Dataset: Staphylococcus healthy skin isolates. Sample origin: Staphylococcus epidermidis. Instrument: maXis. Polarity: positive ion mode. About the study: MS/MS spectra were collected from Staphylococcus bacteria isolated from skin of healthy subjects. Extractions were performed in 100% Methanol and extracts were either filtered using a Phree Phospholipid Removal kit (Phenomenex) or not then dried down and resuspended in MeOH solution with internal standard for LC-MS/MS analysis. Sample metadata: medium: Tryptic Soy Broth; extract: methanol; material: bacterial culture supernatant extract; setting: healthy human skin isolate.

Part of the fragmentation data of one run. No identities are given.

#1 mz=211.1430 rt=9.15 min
mz | relative abundance
:-: | :-:
183.1450 | 4.3
211.1439 | 100.0

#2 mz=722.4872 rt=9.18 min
mz | relative abundance
:-: | :-:
286.1532 | 7.4
307.1142 | 10.9
327.0273 | 6.9
327.0757 | 38.7
328.0750 | 9.3
329.1629 | 7.1
369.0084 | 6.8
383.1404 | 35.3
388.7351 | 8.6
439.1992 | 60.5
440.1568 | 11.4
440.2094 | 9.0
440.2276 | 9.0
441.1958 | 14.0
495.2582 | 62.6
496.2040 | 8.9
496.2571 | 15.5
497.1867 | 9.0
537.4641 | 10.1
537.4931 | 9.7
551.3270 | 42.2
551.5051 | 7.5
552.3223 | 28.5
564.1876 | 6.9
565.4851 | 7.2
607.3760 | 21.9
608.3686 | 11.2
608.4001 | 14.4
609.4014 | 8.6
663.3779 | 31.3
663.4473 | 100.0
664.4517 | 68.4
665.4296 | 15.3
665.4644 | 13.8
685.3282 | 7.1
685.4382 | 41.8

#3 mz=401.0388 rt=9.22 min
mz | relative abundance
:-: | :-:
95.0397 | 18.2
190.8999 | 100.0
191.9054 | 24.0
193.2029 | 12.5
199.0640 | 14.5
217.0549 | 11.5
233.1278 | 47.6
246.0624 | 8.8
251.1250 | 16.6
299.1626 | 4.4
306.3306 | 5.1
329.8439 | 8.8
344.1440 | 14.5
399.2018 | 13.5
399.2504 | 29.4
399.2946 | 29.4

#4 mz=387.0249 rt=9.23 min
mz | relative abundance
:-: | :-:
177.1711 | 15.2
190.9038 | 100.0
191.9010 | 14.2
193.0429 | 5.9
219.1039 | 18.5
219.2190 | 4.0
238.1407 | 20.5
243.1112 | 17.5
259.2092 | 11.6
315.0794 | 18.2
319.9732 | 11.2
323.3215 | 12.5
327.0049 | 15.2
327.1737 | 7.3
338.3051 | 6.9
352.1971 | 13.9
384.4137 | 14.5
385.2159 | 15.8
385.2752 | 13.5
385.3432 | 16.8

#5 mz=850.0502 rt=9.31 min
mz | relative abundance
:-: | :-:
175.1311 | 9.7
192.0766 | 6.4
210.9198 | 8.0
224.0578 | 7.1
233.1638 | 8.0
236.9518 | 9.3
254.9615 | 9.3
271.1954 | 5.7
301.1497 | 8.1
320.9133 | 7.8
350.2500 | 6.1
355.0846 | 5.7
356.0703 | 5.7
358.9273 | 7.8
372.1252 | 9.7
373.0845 | 6.0
387.2284 | 6.0
407.3114 | 6.0
430.0535 | 6.0
431.9339 | 6.8
459.9817 | 6.2
475.3064 | 8.7
519.0738 | 5.8
619.9404 | 7.0
675.9864 | 14.1
676.9724 | 11.8
700.1494 | 8.3
807.8334 | 10.9
807.8929 | 10.0
808.0011 | 100.0
808.9100 | 13.8
809.0226 | 24.9
810.0013 | 12.8
815.2117 | 5.8
817.2204 | 5.8
850.0442 | 24.3

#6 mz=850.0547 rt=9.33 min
mz | relative abundance
:-: | :-:
159.1246 | 16.9
189.1411 | 18.2
223.0666 | 13.7
239.0736 | 11.3
251.1822 | 9.3
267.0006 | 13.7
285.0076 | 19.5
291.9416 | 8.0
312.2948 | 16.9
349.7982 | 9.5
355.0648 | 25.6
356.0173 | 8.2
356.0427 | 12.1
359.0256 | 15.2
360.9254 | 9.8
413.1703 | 10.4
433.9403 | 12.1
445.1031 | 12.1
452.1096 | 8.5
472.9529 | 10.2
520.2949 | 9.3
543.9395 | 8.2
563.9665 | 11.7
655.9796 | 13.7
675.4374 | 8.2
675.9901 | 13.9
678.9515 | 10.0
685.4355 | 16.5
693.9863 | 10.2
807.9203 | 18.0
807.9945 | 100.0
808.9989 | 23.2
847.5692 | 9.5
847.6995 | 14.7
848.4318 | 10.0
850.0533 | 69.8

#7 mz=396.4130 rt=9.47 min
mz | relative abundance
:-: | :-:
111.0759 | 12.9
124.0918 | 8.4
144.1182 | 6.6
211.1396 | 6.0
233.0797 | 30.9
233.1331 | 13.5
237.1072 | 12.3
255.1940 | 19.2
285.2815 | 10.8
299.1429 | 12.0
323.1404 | 10.8
333.0439 | 12.9
349.2827 | 9.0
394.0731 | 9.6
396.4183 | 100.0

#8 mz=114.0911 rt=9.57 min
mz | relative abundance
:-: | :-:
114.0524 | 26.8
114.0927 | 100.0
114.3098 | 6.3

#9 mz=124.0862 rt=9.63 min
mz | relative abundance
:-: | :-:
123.0845 | 7.1
123.7886 | 2.9
124.0432 | 4.1
124.0864 | 100.0
124.1835 | 2.2

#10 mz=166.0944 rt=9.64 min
mz | relative abundance
:-: | :-:
107.9670 | 12.4
120.0817 | 31.6
124.0897 | 27.2
166.0948 | 100.0

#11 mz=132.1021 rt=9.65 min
mz | relative abundance
:-: | :-:
86.0982 | 58.0
132.1020 | 100.0

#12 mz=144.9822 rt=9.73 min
mz | relative abundance
:-: | :-:
103.9466 | 35.6
121.9353 | 25.2
121.9649 | 100.0
122.0623 | 23.3
131.9586 | 68.7

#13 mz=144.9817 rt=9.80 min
mz | relative abundance
:-: | :-:
103.0516 | 4.0
121.9673 | 100.0
144.9777 | 62.1

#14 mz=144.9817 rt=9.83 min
mz | relative abundance
:-: | :-:
86.0945 | 11.2
100.0785 | 9.9
121.9665 | 33.1
122.9640 | 2.8
131.9640 | 7.3
144.9817 | 100.0

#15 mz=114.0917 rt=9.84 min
mz | relative abundance
:-: | :-:
114.0424 | 9.6
114.0710 | 38.0
114.0936 | 100.0

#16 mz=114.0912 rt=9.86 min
mz | relative abundance
:-: | :-:
113.0885 | 16.4
114.0937 | 100.0

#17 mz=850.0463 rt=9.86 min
mz | relative abundance
:-: | :-:
166.1087 | 17.8
225.9445 | 23.0
232.9121 | 23.0
245.0417 | 20.7
248.9164 | 10.0
299.9010 | 13.6
324.9599 | 13.6
339.9377 | 18.8
344.9259 | 15.5
357.0166 | 14.9
359.0071 | 10.0
366.9855 | 13.6
374.0531 | 12.3
411.1783 | 11.0
417.2492 | 15.5
431.9380 | 14.9
461.9969 | 15.2
467.1693 | 17.5
472.9759 | 16.5
473.9602 | 16.8
510.3821 | 16.2
544.0388 | 15.5
547.3730 | 12.6
563.9693 | 15.5
572.3965 | 11.3
583.9776 | 27.5
591.6036 | 16.5
645.2841 | 13.6
655.9610 | 11.3
675.9877 | 12.3
807.8684 | 18.1
807.9414 | 17.5
808.0107 | 100.0
809.0080 | 34.0
809.0836 | 12.3
850.0518 | 22.3

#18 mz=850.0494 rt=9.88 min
mz | relative abundance
:-: | :-:
166.0322 | 8.1
189.1161 | 13.1
219.1107 | 10.7
231.0681 | 8.7
265.0162 | 11.1
266.9916 | 11.4
267.9315 | 12.4
280.1213 | 10.7
298.0832 | 9.4
308.3015 | 9.8
346.9776 | 14.8
355.0721 | 10.0
367.2639 | 8.5
370.9214 | 8.7
371.1012 | 10.0
373.0949 | 9.8
409.9589 | 11.8
429.9590 | 8.7
430.9348 | 10.3
523.9232 | 8.3
543.9535 | 15.1
569.3275 | 8.1
593.0190 | 9.2
625.0504 | 9.8
642.7263 | 8.1
655.9338 | 10.0
655.9808 | 9.0
685.0168 | 12.4
693.9659 | 10.0
803.3701 | 9.0
807.7955 | 8.5
807.9430 | 22.9
807.9958 | 100.0
808.9473 | 13.3
809.0046 | 26.4
850.0547 | 40.8

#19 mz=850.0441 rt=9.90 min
mz | relative abundance
:-: | :-:
212.9089 | 16.0
226.9105 | 7.9
226.9769 | 13.3
233.9021 | 14.1
236.8834 | 14.8
241.9460 | 9.8
267.0235 | 10.5
285.0172 | 9.5
293.1229 | 8.6
302.9807 | 12.4
339.9220 | 12.1
339.9522 | 10.5
342.9452 | 8.8
359.0283 | 7.6
359.9883 | 7.6
372.0953 | 9.5
419.9967 | 7.9
434.8697 | 15.2
442.9728 | 7.6
447.1174 | 9.5
450.0492 | 11.4
473.2543 | 16.7
482.1349 | 8.8
543.9149 | 8.6
543.9648 | 33.1
675.9647 | 16.9
709.1628 | 12.4
784.9586 | 8.6
788.0173 | 8.8
805.5233 | 13.3
807.6224 | 12.4
807.8933 | 15.5
807.9345 | 15.2
807.9984 | 100.0
808.9879 | 23.1
847.9004 | 8.6

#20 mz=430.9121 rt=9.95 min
mz | relative abundance
:-: | :-:
158.9634 | 29.3
226.9462 | 100.0
227.0246 | 3.7
227.1448 | 4.6
228.9513 | 10.8
268.0492 | 10.2
293.0466 | 7.9
293.0753 | 6.0
350.0698 | 11.6
350.1182 | 8.7
351.0995 | 7.5
363.9380 | 11.2
388.8371 | 6.9
